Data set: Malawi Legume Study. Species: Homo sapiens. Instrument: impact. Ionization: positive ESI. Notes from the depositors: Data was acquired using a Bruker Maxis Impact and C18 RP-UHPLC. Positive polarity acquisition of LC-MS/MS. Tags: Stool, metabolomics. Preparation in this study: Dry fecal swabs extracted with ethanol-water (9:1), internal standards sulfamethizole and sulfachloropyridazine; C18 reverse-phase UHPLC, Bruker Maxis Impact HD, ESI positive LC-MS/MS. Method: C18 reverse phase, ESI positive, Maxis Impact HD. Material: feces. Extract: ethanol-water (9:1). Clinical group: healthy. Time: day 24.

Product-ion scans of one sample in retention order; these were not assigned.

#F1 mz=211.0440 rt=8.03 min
# m/z	intensité %
126.1022	7
150.0673	4
152.0080	100
153.0083	6
168.0741	30
170.0200	4
193.9730	7
194.0151	10
195.1225	5
211.0403	33

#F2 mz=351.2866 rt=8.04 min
# m/z	intensité %
81.0703	4
161.0722	4
196.0663	4
250.0936	4
258.0751	5
265.1387	5
281.0967	4
308.2189	4
308.2612	12
309.2679	5
312.2421	4
335.1112	4
349.1239	4
351.2867	100

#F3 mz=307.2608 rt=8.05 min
# m/z	intensité %
79.0548	6
110.1267	5
121.0300	5
123.0481	5
127.0414	5
137.1336	6
142.1217	10
208.9973	6
235.1249	6
249.0500	5
261.7413	5
305.1309	5
305.1645	7
307.2607	100

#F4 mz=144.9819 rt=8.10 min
# m/z	intensité %
85.0378	7
103.9574	9
104.0433	18
120.9862	10
121.9313	5
121.9656	100
123.9725	11
131.9582	5
144.9805	54

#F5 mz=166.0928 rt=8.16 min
# m/z	intensité %
84.0432	3
107.0557	7
120.0842	3
124.0668	3
124.0870	88
125.0700	9
148.0826	2
149.0784	5
151.0135	7
166.0964	100

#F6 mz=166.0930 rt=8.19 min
# m/z	intensité %
81.0430	3
85.0402	3
107.0317	4
107.0599	6
124.0660	4
124.0866	100
125.0811	16
147.0901	3
148.0856	11
149.0733	3
149.0922	4
150.0662	7
150.1049	3
151.0116	3

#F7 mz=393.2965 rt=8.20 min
# m/z	intensité %
80.9478	7
113.1339	9
121.0985	9
124.0461	7
149.0230	73
161.1334	8
167.0345	27
168.0333	14
195.1028	7
212.0690	8
251.1276	8
273.0012	8
391.2291	16
393.2999	100

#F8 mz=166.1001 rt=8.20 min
# m/z	intensité %
79.0537	3
82.0258	5
84.0442	10
85.0381	3
99.0512	4
107.0584	4
123.0925	4
124.0354	5
124.0875	100
125.0735	9
125.0890	18
126.9181	3
150.0783	4
166.0982	85

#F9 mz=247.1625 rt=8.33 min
# m/z	intensité %
104.0079	5
107.9677	5
124.0869	100
125.0918	11
137.1347	4
165.1178	3
188.0863	3
189.0912	4
189.1126	5
206.1404	8
206.9696	4
213.8941	5
229.0421	3
229.1195	4

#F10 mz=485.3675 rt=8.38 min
# m/z	intensité %
81.0744	10
184.8870	8
200.8667	8
211.1764	8
281.7225	9
287.8123	8
301.8181	9
314.2773	8
317.1133	8
344.7833	7
345.2548	8
423.4841	7
432.7865	7
485.3635	100

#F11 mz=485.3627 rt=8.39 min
# m/z	intensité %
80.9465	10
95.0867	6
99.0789	6
137.0990	6
148.9385	8
168.0379	7
334.0770	6
342.9830	6
378.2369	7
426.1280	7
483.0211	7
483.1924	10
483.4019	8
485.3648	100

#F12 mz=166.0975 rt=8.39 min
# m/z	intensité %
84.0453	4
107.0602	3
124.0532	3
124.0871	100
125.0648	7
125.0878	14
126.0397	3
142.9702	2
148.0872	10
149.0940	9
150.0659	4
155.0211	2
166.0991	81

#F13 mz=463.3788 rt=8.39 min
# m/z	intensité %
127.0742	68
128.9567	100
147.9963	65
154.9707	76
214.1521	71
226.9462	65
227.9721	100
284.8035	88
341.3027	76
352.7907	65
436.3766	82
445.3588	100
461.3375	79
461.4006	79

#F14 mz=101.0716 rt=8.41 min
# m/z	intensité %
83.0874	13
101.0699	100

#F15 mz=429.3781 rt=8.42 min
# m/z	intensité %
90.9765	7
109.0668	4
157.0923	5
166.0616	5
175.1149	8
207.2092	4
226.9510	8
295.2459	5
382.7645	4
415.3030	5
427.2444	13
427.3095	53
427.4323	9
429.3730	100

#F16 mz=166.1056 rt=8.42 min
# m/z	intensité %
76.8989	5
83.0616	8
84.0461	3
107.0575	9
107.9952	3
108.0659	3
124.0876	100
125.0707	8
125.0898	4
126.0748	7
148.0852	7
149.0741	5
150.0658	3

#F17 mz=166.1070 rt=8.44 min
# m/z	intensité %
80.9485	6
82.9443	3
83.0602	4
107.0627	6
111.1057	4
120.0748	4
124.0878	100
125.0739	10
126.0200	2
148.0860	14
149.0960	3
150.0718	5

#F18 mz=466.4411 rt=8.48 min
# m/z	intensité %
122.0951	9
123.1146	9
135.0028	8
150.1243	9
162.9080	9
176.1497	20
185.1375	9
261.8233	13
329.1586	10
405.2518	8
451.4222	12
464.3320	19
464.4300	96
466.4433	100

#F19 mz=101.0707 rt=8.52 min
# m/z	intensité %
83.0838	18
101.0713	100

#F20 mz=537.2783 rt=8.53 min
# m/z	intensité %
142.9360	26
193.0921	12
252.8486	9
271.2275	11
282.2788	36
292.1362	10
303.0772	9
401.3000	100
402.3048	30
403.3105	9
507.2939	8
516.4353	8
534.4230	13
535.2483	8

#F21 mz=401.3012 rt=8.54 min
# m/z	intensité %
101.0747	3
133.9737	4
152.0055	3
267.1246	3
283.2672	5
297.1156	3
299.1541	3
311.2905	3
399.1618	3
399.1928	5
399.2449	3
399.2658	5
399.3040	18
401.3000	100

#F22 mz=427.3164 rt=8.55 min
# m/z	intensité %
163.1504	6
165.0895	12
181.0800	7
187.1143	5
193.0813	5
226.2159	8
257.1631	9
324.8894	6
335.2041	5
357.2730	6
425.2042	13
425.2469	7
425.3472	8
427.3114	100

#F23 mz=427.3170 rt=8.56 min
# m/z	intensité %
137.1282	3
140.1586	3
165.0882	3
171.1442	3
181.0905	3
193.1208	3
209.0824	3
357.2852	3
422.8703	3
425.1689	3
425.2087	9
425.3547	3
425.4020	3
427.3116	100

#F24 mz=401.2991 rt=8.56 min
# m/z	intensité %
99.0428	2
123.0423	3
147.0539	3
193.0830	2
232.0696	2
255.1624	2
299.1444	2
313.1643	3
348.1604	2
360.3180	2
399.2109	6
399.2453	3
399.3077	29
401.3006	100

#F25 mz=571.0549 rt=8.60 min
# m/z	intensité %
195.1556	10
273.1940	10
301.9523	9
401.2970	65
422.9809	9
427.3144	27
428.3260	17
429.2686	10
429.3212	11
523.1992	24
554.5057	13
568.3867	9
569.3278	11
571.0568	100

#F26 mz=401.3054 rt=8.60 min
# m/z	intensité %
90.9762	24
101.0937	20
123.0331	18
138.0657	18
172.0826	15
173.0793	15
184.8882	22
197.0809	16
211.0946	17
281.9663	28
285.8101	18
399.2252	20
399.3064	100
399.3779	17

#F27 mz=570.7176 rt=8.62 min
# m/z	intensité %
81.0317	8
82.0347	5
99.0792	4
117.0881	7
175.1349	7
186.1221	10
215.1469	14
401.3003	8
402.3074	10
427.3134	9
428.3164	10
526.9799	4
568.4113	5
570.7196	100

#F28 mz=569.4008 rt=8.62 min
# m/z	intensité %
117.0895	24
215.1458	12
273.1854	23
285.2807	12
302.2018	13
336.9212	11
399.2710	11
401.2975	41
402.3046	18
427.3148	100
428.3184	19
447.2894	12
481.4457	13
565.5157	12

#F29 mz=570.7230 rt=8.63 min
# m/z	intensité %
81.0296	16
87.0446	8
99.0807	7
117.0890	11
186.1237	11
215.1473	6
233.1730	7
273.1979	8
399.2784	7
401.2995	23
427.3164	21
568.3845	9
568.5602	12
570.7198	100

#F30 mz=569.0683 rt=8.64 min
# m/z	intensité %
117.0893	99
215.1472	24
219.1397	29
228.8204	24
244.1628	29
247.8346	34
357.0191	25
399.2775	40
401.2942	33
402.2964	24
427.3193	100
428.3231	35
505.3489	31
567.3698	29

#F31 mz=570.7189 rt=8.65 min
# m/z	intensité %
81.0317	6
175.1350	6
215.1393	5
255.1549	4
273.1852	7
371.2347	4
400.2999	6
401.3004	10
401.9501	4
427.3146	16
428.3209	4
568.4135	4
568.5635	10
570.7222	100

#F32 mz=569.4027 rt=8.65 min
# m/z	intensité %
117.0904	82
165.1314	22
185.8909	22
186.1203	21
247.8283	57
264.2679	23
399.2834	22
401.3035	58
427.3169	100
441.2411	25
446.2907	24
503.3039	24
553.2021	21
566.4742	22

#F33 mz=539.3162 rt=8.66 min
# m/z	intensité %
142.9380	100
173.0635	11
195.1139	11
253.1337	10
282.2751	21
299.3053	16
300.2917	14
343.7807	11
399.2929	13
401.2983	63
402.2947	18
421.2414	11
537.2673	11
537.5267	24

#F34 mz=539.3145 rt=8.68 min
# m/z	intensité %
142.9175	11
142.9388	100
160.9497	17
184.8909	13
282.2803	28
283.2839	9
299.3098	9
367.1474	7
401.2997	40
402.2981	12
406.7612	8
492.7469	7
537.2728	22
537.5579	11

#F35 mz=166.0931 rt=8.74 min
# m/z	intensité %
83.0583	4
84.0447	4
107.0567	2
124.0598	2
124.0855	87
125.0790	6
125.0978	3
128.1064	3
148.0589	3
148.0881	7
148.9033	2
149.1917	2
151.0629	3
166.0968	100

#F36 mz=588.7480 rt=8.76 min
# m/z	intensité %
81.0308	100
99.0790	43
117.0919	61
197.1097	43
215.1431	46
228.1308	43
244.1659	60
303.1333	49
349.2571	46
447.2934	58
519.7076	46
536.4584	49
558.0298	45
588.7393	46

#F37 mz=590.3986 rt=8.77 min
# m/z	intensité %
81.0305	37
157.1029	13
186.1232	25
215.1480	15
218.9114	13
221.1173	16
233.1769	18
273.1848	12
306.2117	19
587.4664	14
587.5450	83
588.4041	36
588.5532	78
590.4068	100

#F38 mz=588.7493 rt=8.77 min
# m/z	intensité %
81.0300	78
117.0933	100
179.1812	35
184.8895	38
214.1325	34
215.1436	48
226.9520	35
244.1585	35
292.2273	32
306.2070	33
385.9852	34
509.1328	41
585.2233	38
586.3179	46

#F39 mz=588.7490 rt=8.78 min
# m/z	intensité %
81.0304	100
117.0873	86
158.9644	43
175.1352	34
176.0301	35
186.1197	89
187.1310	34
244.1620	75
258.1636	34
291.2215	45
364.2502	41
429.2847	56
447.3150	35
586.4666	42

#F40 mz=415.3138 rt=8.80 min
# m/z	intensité %
80.9467	5
135.1128	3
151.0765	10
152.0794	6
175.0727	4
197.0795	4
206.1352	4
227.0741	4
329.1676	4
397.3287	4
412.3993	4
413.2486	5
413.3214	9
415.3162	100

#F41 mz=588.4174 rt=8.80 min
# m/z	intensité %
81.0290	32
117.0861	28
157.1130	18
186.1240	32
215.1451	100
244.1681	16
273.1858	31
302.2045	21
331.2363	17
371.2385	18
438.2924	23
546.6207	24
558.0176	19
585.4818	21

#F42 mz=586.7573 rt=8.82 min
# m/z	intensité %
81.0296	83
117.0909	79
175.1319	56
215.1457	100
233.1734	44
244.1600	44
267.1729	65
302.2040	39
313.1895	41
389.2489	44
415.3209	68
441.3393	57
548.5406	48
566.5428	53

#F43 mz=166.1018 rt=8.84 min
# m/z	intensité %
82.0410	5
83.0618	6
84.0429	3
85.0379	2
105.0325	3
107.0597	6
124.0861	100
124.1116	2
125.0808	6
126.0649	3
148.0862	10
149.0594	2
164.1066	3

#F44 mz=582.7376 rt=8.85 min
# m/z	intensité %
117.0903	100
157.1215	29
175.1301	32
186.1224	62
203.1302	30
204.0721	31
215.1445	62
398.1234	28
415.3209	73
415.6779	28
416.3213	53
445.2700	45
537.2134	40
541.3339	35

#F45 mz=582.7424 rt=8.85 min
# m/z	intensité %
81.0298	19
99.0781	10
117.0724	13
117.0924	31
142.9386	35
186.1224	11
215.1436	27
233.1750	10
267.2624	10
309.1327	10
415.3122	100
537.2255	18
560.3715	14
568.5354	13

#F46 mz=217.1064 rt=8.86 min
# m/z	intensité %
80.9491	17
82.9418	6
90.9763	4
136.0503	4
173.1161	8
174.1053	5
175.0951	10
177.1134	11
199.1094	6
217.1043	100

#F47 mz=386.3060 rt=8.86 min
# m/z	intensité %
80.9487	69
88.0487	36
123.0404	34
151.1493	38
155.9603	38
181.0603	41
181.0847	46
216.9232	58
240.2672	100
241.2699	57
283.1376	34
335.0092	51
343.1985	47
386.3033	66

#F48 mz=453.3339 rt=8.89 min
# m/z	intensité %
80.9482	32
101.0703	26
108.9437	26
137.0501	25
187.0018	24
187.0369	49
191.1303	24
216.9221	35
224.8776	25
329.2008	28
450.4136	43
451.2250	46
451.4209	27
453.3336	100

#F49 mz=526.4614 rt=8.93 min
# m/z	intensité %
81.0725	14
82.0643	24
143.0838	17
171.1074	17
225.1620	18
226.1606	14
242.1904	100
243.1872	21
508.4453	62
509.3936	13
509.4476	47
524.2971	13
524.3368	14
524.8271	28

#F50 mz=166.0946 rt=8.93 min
# m/z	intensité %
83.0617	3
84.0420	4
107.0658	4
108.0796	2
124.0555	2
124.0860	71
125.0881	2
126.0733	5
126.1194	2
147.0529	1
148.0888	10
149.0945	2
150.0661	1
166.0973	100

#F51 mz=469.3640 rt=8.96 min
# m/z	intensité %
162.1343	9
226.9137	5
252.8890	5
302.8272	6
342.1620	5
346.7861	4
433.2209	5
433.3748	4
439.1980	6
466.4420	100
467.2650	5
467.3109	11
467.4471	65
469.3622	52

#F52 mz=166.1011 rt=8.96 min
# m/z	intensité %
81.0416	7
83.0577	3
94.0520	2
97.0802	2
107.0590	7
123.0915	3
124.0544	4
124.0863	100
124.9577	2
125.0834	10
137.0943	2
148.0771	5
149.0723	9

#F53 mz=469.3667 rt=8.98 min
# m/z	intensité %
150.1285	10
239.1472	6
240.1747	5
284.8103	8
352.7990	7
430.3319	5
466.3758	5
466.4394	100
467.2670	7
467.2994	5
467.3718	14
467.4415	49
467.8199	6
469.3658	31

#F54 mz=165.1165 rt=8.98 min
# m/z	intensité %
83.0570	8
84.0428	4
106.0638	4
107.0580	3
124.0862	100
125.0721	3
125.0902	3
148.0844	21
149.0799	4
150.0706	4
150.0860	3
165.1137	46

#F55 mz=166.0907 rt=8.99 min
# m/z	intensité %
83.0603	2
84.0415	2
107.0122	3
107.0620	3
109.0764	3
123.0908	2
124.0589	3
124.0870	100
125.0793	11
148.0855	10
149.0759	6
149.0972	3

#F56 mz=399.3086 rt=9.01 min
# m/z	intensité %
133.0847	8
161.1204	8
190.9028	8
211.1000	9
232.1799	10
233.0274	9
267.1189	13
284.1179	8
284.8120	17
328.0836	8
339.1576	9
397.2962	9
397.3183	9
399.3116	100

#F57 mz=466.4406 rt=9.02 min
# m/z	intensité %
90.9755	4
163.1379	5
176.1440	3
184.8917	5
186.1330	3
227.1652	4
234.0224	3
245.7983	4
311.2627	3
331.0813	3
339.0166	3
421.3553	8
464.4248	24
466.4423	100

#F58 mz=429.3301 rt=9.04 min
# m/z	intensité %
90.9753	16
149.1330	9
158.9668	6
165.0918	31
167.0814	7
174.0429	7
177.0916	7
207.1011	7
226.9496	17
255.1179	9
426.4217	7
427.2402	10
427.2979	30
429.3303	100

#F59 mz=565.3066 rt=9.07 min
# m/z	intensité %
138.0996	8
282.2808	28
310.3077	39
327.3365	7
429.3326	100
430.3353	29
431.3450	9
562.3321	15
562.4178	9
562.4786	8
563.3737	25
563.4446	10
563.4833	22
565.3020	27

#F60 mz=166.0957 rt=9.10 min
# m/z	intensité %
83.0589	4
85.0419	2
95.0630	1
107.0590	4
108.0627	2
109.0006	1
122.0684	2
124.0867	59
125.0673	3
125.0906	4
138.0876	2
146.0268	2
148.0883	8
166.0971	100

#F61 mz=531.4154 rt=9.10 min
# m/z	intensité %
101.0696	100
102.0753	6
146.9134	12
235.1306	9
256.2619	11
272.2563	9
431.3470	18
510.4905	37
511.4879	10
512.4996	10
528.4478	9
528.4981	13
529.4445	9
529.4973	8

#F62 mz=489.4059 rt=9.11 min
# m/z	intensité %
90.9760	8
111.0164	8
117.0845	10
123.0263	7
177.0934	8
187.0362	10
218.0990	7
286.8127	7
349.1538	10
429.3237	31
430.3384	11
487.2741	10
487.3216	35
487.3590	100

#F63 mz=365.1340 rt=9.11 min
# m/z	intensité %
90.9768	19
158.9622	19
163.0739	7
226.9484	9
243.0958	6
251.2261	8
267.1232	8
279.0466	7
287.1206	16
298.7785	6
334.1952	10
363.1827	18
363.2825	11
365.1342	100

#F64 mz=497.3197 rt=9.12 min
# m/z	intensité %
87.0429	10
158.9583	8
187.0353	23
226.9544	7
256.2607	9
429.3285	100
430.3368	37
431.3401	7
453.3351	51
454.3387	24
455.3470	9
495.3365	8
495.3713	8
495.4234	10

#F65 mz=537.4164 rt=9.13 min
# m/z	intensité %
160.9495	8
215.1464	9
226.9534	7
250.2561	9
282.2827	19
283.2838	9
295.1510	8
295.8968	8
402.2998	8
522.4879	27
535.2764	13
535.3442	8
535.3933	9
537.4108	100

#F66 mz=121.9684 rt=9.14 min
# m/z	intensité %
121.0684	13
121.9650	100
122.0695	29
122.0958	88

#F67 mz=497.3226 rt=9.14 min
# m/z	intensité %
87.0411	19
145.0823	11
158.9605	12
187.0343	19
226.9500	14
270.2832	10
429.3302	100
430.3329	40
453.3308	21
454.3333	20
480.4797	25
481.4891	16
495.2100	20
495.3775	18

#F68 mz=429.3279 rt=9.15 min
# m/z	intensité %
90.9764	7
137.1334	2
149.0981	4
165.0909	28
175.1104	4
177.0907	4
191.1092	4
205.1260	5
226.9514	8
233.1537	3
367.2611	2
427.1876	2
427.3009	22
429.3312	100

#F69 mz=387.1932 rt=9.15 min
# m/z	intensité %
135.0793	7
138.0637	7
184.8871	18
198.0409	8
216.9278	8
273.1129	9
284.1576	7
298.1354	8
298.9977	10
341.1867	18
368.0955	7
385.1945	17
385.2571	39
387.1981	100

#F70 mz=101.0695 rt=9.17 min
# m/z	intensité %
83.0853	13
84.0436	3
101.0710	100

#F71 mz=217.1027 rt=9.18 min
# m/z	intensité %
80.9457	6
136.1146	6
174.0992	4
175.1048	5
217.1032	100

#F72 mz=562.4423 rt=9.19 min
# m/z	intensité %
170.0320	9
226.9511	10
282.2827	19
309.3288	7
327.3394	12
429.3385	49
430.3299	20
559.3770	39
559.4221	8
559.5272	32
559.6074	8
560.3771	20
560.5126	15
562.4388	100

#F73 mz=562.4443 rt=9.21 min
# m/z	intensité %
90.9760	7
226.9460	9
282.2791	18
310.3070	16
429.3289	34
430.3342	12
559.3849	35
559.4301	19
559.4754	7
559.5184	25
559.5939	6
560.3938	16
560.5280	11
562.4419	100

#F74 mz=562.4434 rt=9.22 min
# m/z	intensité %
90.9748	5
226.9488	12
282.2794	6
327.3408	6
427.3348	5
429.3294	25
430.3312	7
524.7216	5
559.3765	24
559.4379	7
559.5148	28
560.3871	6
560.5183	11
562.4444	100

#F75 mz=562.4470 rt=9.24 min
# m/z	intensité %
158.9626	11
282.2839	8
310.3165	16
348.2481	6
429.3256	21
430.3339	14
456.0536	6
457.2645	9
559.3820	29
559.5092	14
559.5305	13
560.3918	8
560.5092	6
562.4433	100

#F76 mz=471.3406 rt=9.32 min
# m/z	intensité %
104.9930	9
141.0113	6
145.0273	8
152.0060	6
239.0858	8
259.0008	10
335.1208	6
350.8948	7
411.3358	7
429.3176	6
429.3690	7
469.3469	16
469.4273	8
471.3372	100

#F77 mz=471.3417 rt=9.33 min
# m/z	intensité %
101.0752	31
104.9924	100
171.0963	24
197.0810	24
223.0913	38
309.1675	26
332.8238	29
344.1195	27
402.3307	28
430.3381	24
468.4538	70
469.2335	46
469.2850	28
469.4005	35

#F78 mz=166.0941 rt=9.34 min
# m/z	intensité %
81.0432	1
83.0486	1
83.0620	1
84.0428	6
107.0603	2
124.0857	60
125.0774	7
148.0910	2
166.0975	100

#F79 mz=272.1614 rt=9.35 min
# m/z	intensité %
113.0605	17
124.0868	19
148.0857	24
190.0244	17
197.0741	25
204.9854	17
215.0828	18
218.9472	28
230.1389	100
231.1183	24
231.1418	39
232.1397	26
240.0918	19
270.2784	27

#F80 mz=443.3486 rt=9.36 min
# m/z	intensité %
90.9732	51
101.0717	53
113.1321	63
177.0076	51
179.0605	79
205.0097	53
217.1218	51
311.1543	72
316.9878	60
359.0000	79
399.2339	79
408.1038	65
441.2143	100
441.2988	86

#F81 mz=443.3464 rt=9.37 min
# m/z	intensité %
87.0423	5
101.0703	4
135.0840	5
183.0621	6
191.1200	4
234.0308	6
239.9015	4
286.1436	5
341.1986	6
399.2500	8
424.2300	6
441.1682	5
441.2089	7
443.3411	100

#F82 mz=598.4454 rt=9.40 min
# m/z	intensité %
195.9717	18
226.9500	14
253.9398	12
265.2527	12
282.1326	14
356.2176	46
357.2139	28
368.9505	20
504.9247	31
534.4847	21
595.4760	13
596.3950	18
596.8904	18
598.4427	100

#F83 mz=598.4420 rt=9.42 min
# m/z	intensité %
99.1183	4
169.0342	4
211.0357	4
226.9492	8
263.9523	6
342.2358	6
356.2200	34
357.2238	8
368.9572	10
370.2256	6
504.9146	6
534.4783	5
596.3103	4
598.4432	100

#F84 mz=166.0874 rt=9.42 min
# m/z	intensité %
84.0456	6
97.0742	2
124.0863	100
125.0323	2
125.0682	10
148.0892	6

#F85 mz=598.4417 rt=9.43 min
# m/z	intensité %
81.0700	5
163.1116	5
226.9520	6
302.6987	4
331.9317	4
356.2169	34
357.2133	5
370.2363	7
551.2312	5
555.4568	4
595.3121	4
595.4312	4
596.3795	9
598.4405	100

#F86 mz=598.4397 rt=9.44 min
# m/z	intensité %
158.9594	5
167.0661	4
294.9352	4
341.1500	4
356.2185	27
357.2239	9
358.2209	6
370.2325	7
371.2288	5
504.9407	5
555.4418	8
556.4494	5
596.3738	7
598.4448	100

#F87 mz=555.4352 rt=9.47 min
# m/z	intensité %
87.0420	6
135.1150	5
237.2237	4
312.2527	31
313.2599	9
326.2720	11
330.2634	8
344.2878	4
553.2596	5
553.3470	7
553.4032	5
553.4930	5
553.8489	9
555.4373	100

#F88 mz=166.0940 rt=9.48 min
# m/z	intensité %
84.0457	8
107.0510	3
110.0660	3
122.0695	3
124.0867	96
125.0816	8
148.0868	7
149.0768	4
166.0968	100

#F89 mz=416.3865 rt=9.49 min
# m/z	intensité %
95.0888	8
97.0987	8
99.0533	15
127.1448	7
159.1166	11
196.1373	11
197.0799	10
207.2109	8
226.9492	8
276.2178	7
414.1129	10
414.2640	12
414.3091	15
416.3895	100

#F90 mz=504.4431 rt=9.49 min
# m/z	intensité %
87.9794	66
184.8859	75
235.0128	53
252.8839	75
282.2757	83
382.2080	66
433.2271	64
462.0478	57
465.9903	66
501.0995	53
501.3878	66
501.4564	100
502.2784	58
502.3797	55

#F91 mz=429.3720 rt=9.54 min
# m/z	intensité %
135.0772	9
149.0953	12
163.1132	8
165.0894	59
181.0889	6
187.1089	6
205.1194	8
226.9502	13
247.1704	8
401.3396	6
427.2309	25
427.3079	78
427.4204	8
429.3773	100
